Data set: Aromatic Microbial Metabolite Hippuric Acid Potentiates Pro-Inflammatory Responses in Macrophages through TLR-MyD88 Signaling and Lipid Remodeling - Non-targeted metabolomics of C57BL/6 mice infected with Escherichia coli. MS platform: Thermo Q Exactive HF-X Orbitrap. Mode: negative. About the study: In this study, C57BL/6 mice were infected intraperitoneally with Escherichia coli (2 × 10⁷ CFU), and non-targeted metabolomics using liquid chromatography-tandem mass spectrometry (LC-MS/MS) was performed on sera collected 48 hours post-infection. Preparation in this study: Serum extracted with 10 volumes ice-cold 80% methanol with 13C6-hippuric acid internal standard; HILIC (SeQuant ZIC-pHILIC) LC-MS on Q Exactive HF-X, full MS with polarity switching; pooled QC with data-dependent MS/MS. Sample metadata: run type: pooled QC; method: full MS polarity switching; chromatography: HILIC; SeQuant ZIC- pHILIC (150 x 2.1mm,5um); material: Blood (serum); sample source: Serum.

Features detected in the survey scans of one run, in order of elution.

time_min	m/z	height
6.72	191.020	2.5e6
6.72	143.108	2.1e6
6.72	258.075	3.1e5
6.72	137.036	2.0e5
6.73	152.996	2.8e6
6.73	254.882	1.9e6
6.73	302.007	3.8e5
6.73	300.009	3.6e5
6.75	91.022	2.3e6
6.75	252.884	1.8e6
6.75	308.078	5.1e5
6.75	332.860	3.9e5
6.75	199.098	2.2e5
6.77	330.862	3.5e5
6.81	152.996	3.3e6
6.81	91.022	2.2e6
6.81	92.928	9.9e5
6.81	137.987	4.3e5
6.81	194.906	4.2e5
6.81	260.114	3.6e5
6.81	326.961	3.0e5
6.83	129.019	2.1e6
6.83	147.030	1.1e6
6.83	174.957	5.0e5
6.83	329.103	2.2e5
6.85	191.020	3.0e6
6.85	210.932	2.8e6
6.85	208.986	1.5e6
6.85	170.997	1.0e6
6.85	154.037	7.5e5
6.85	137.036	2.4e5
6.85	364.084	2.1e5
6.87	134.895	2.2e6
6.87	279.233	6.1e5
6.87	556.327	3.9e5
6.89	80.917	2.4e6
6.89	84.009	1.6e6
6.89	92.928	1.4e6
6.89	300.040	8.0e5
6.90	93.035	3.8e6
6.90	138.020	2.5e6
6.90	196.065	2.1e6
6.90	128.035	1.7e6
6.90	242.078	1.6e6
6.90	157.123	1.6e6
6.90	130.957	1.4e6
6.90	160.842	1.2e6
6.90	162.839	1.1e6
6.90	230.104	7.3e5
6.90	197.808	5.9e5
6.90	210.983	5.0e5
6.90	195.811	3.9e5
6.90	199.805	3.9e5
6.92	143.108	1.9e6
6.92	115.076	1.5e6
6.92	278.055	1.1e6
6.92	155.046	7.4e5
6.92	294.993	6.4e5
6.92	213.017	2.8e5
6.92	241.120	2.1e5
6.94	197.082	1.2e6
6.94	105.019	9.2e5
6.94	145.062	5.6e5
6.94	372.971	4.0e5
6.94	280.052	3.9e5
6.94	188.068	3.9e5
6.94	445.700	2.6e5
6.96	151.026	1.4e6
6.96	348.087	1.1e6
6.96	174.957	6.5e5
6.96	202.120	3.1e5
6.96	171.041	2.7e5
6.96	397.066	2.7e5
6.96	324.987	2.3e5
6.98	256.060	2.6e6
6.98	101.061	1.3e6
6.98	162.839	1.1e6
6.98	160.842	1.1e6
6.98	495.120	6.1e5
6.98	177.040	5.0e5
6.98	164.836	4.0e5
6.98	98.968	2.9e5
6.98	264.088	2.5e5
6.98	241.108	2.1e5
7.00	93.035	3.2e6
7.00	153.031	1.3e6
7.00	142.066	3.8e5
7.00	213.017	2.1e5
7.00	322.989	2.1e5
7.02	128.035	1.5e6
7.02	94.925	1.1e6
7.02	279.039	3.2e5
7.02	175.072	3.0e5
7.04	293.115	4.2e6
7.04	298.093	1.2e6
7.04	116.051	1.1e6
7.04	155.012	2.8e5
7.04	192.034	2.2e5
7.04	204.080	2.1e5
7.05	181.037	1.2e6
7.05	187.098	1.0e6
7.05	188.093	7.5e5
7.05	180.034	2.3e5
7.07	281.115	2.2e5
7.07	244.119	2.1e5
7.09	196.065	2.5e6
7.09	239.059	2.4e6
7.09	130.957	2.1e6
7.09	261.041	9.2e5
7.09	336.899	6.9e5
7.09	178.054	5.0e5
7.09	414.171	4.3e5
7.09	377.048	3.8e5
7.09	283.030	2.5e5
7.11	650.140	1.7e6
7.11	269.055	1.3e6
7.11	171.103	4.5e5
7.11	242.104	4.1e5
7.11	472.129	3.4e5
7.11	143.046	2.4e5
7.11	335.902	2.4e5
7.11	268.901	2.4e5
7.13	149.045	2.9e6
7.13	131.046	1.1e6
7.13	233.078	2.2e5
7.15	119.035	1.9e6
7.15	287.912	3.8e5
7.15	236.060	2.9e5
7.17	286.912	2.5e6
7.17	196.065	2.4e6
7.17	209.934	1.7e6
7.17	84.009	1.6e6
7.17	232.925	1.5e6
7.17	167.023	1.1e6
7.17	146.082	1.1e6
7.17	288.909	1.0e6
7.17	132.954	9.3e5
7.17	251.077	2.4e5
7.18	315.072	8.5e5
7.18	212.929	3.3e5
7.20	217.108	2.5e6
7.20	96.977	4.3e5
7.22	94.925	1.6e6
7.22	255.035	1.0e6
7.22	185.022	7.1e5
7.22	189.035	6.5e5
7.22	474.211	5.4e5
7.22	157.087	4.2e5
7.22	333.012	3.7e5
7.22	238.007	3.2e5
7.22	254.039	2.5e5
7.22	187.019	2.4e5
7.24	130.957	2.1e6
7.24	187.038	1.9e6
7.24	239.004	1.3e6
7.24	169.020	1.3e6
7.24	212.023	1.2e6
7.24	316.981	5.7e5
7.24	267.109	3.9e5
7.24	287.125	3.4e5
7.24	334.992	3.4e5
7.24	273.101	3.2e5
7.24	151.061	2.3e5
7.24	192.051	2.1e5
7.26	122.085	1.6e6
7.26	189.040	2.6e5
7.28	197.808	3.1e6
7.28	191.020	2.8e6
7.28	195.811	2.4e6
7.28	160.842	2.1e6
7.28	162.839	2.0e6
7.28	199.805	1.6e6
7.28	91.022	1.6e6
7.28	164.836	5.8e5
7.28	184.071	4.1e5
7.28	152.048	3.7e5
7.30	94.925	1.7e6
7.30	84.009	1.6e6
7.30	343.078	6.7e5
7.32	138.020	1.9e6
7.32	114.056	1.7e6
7.32	181.029	1.3e6
7.32	132.030	1.1e6
7.32	289.070	4.7e5
7.32	245.000	4.1e5
7.32	114.020	3.8e5
7.32	96.922	2.8e5
7.33	92.928	2.6e6
7.33	91.022	1.5e6
7.33	163.025	6.4e5
7.33	220.083	5.2e5
7.35	134.895	3.5e6
7.35	191.020	2.2e6
7.35	72.943	1.5e6
7.35	167.013	4.4e5
7.37	215.093	7.7e5
7.37	452.120	3.1e5
7.39	248.054	1.9e6
7.39	165.040	1.3e6
7.39	96.972	8.6e5
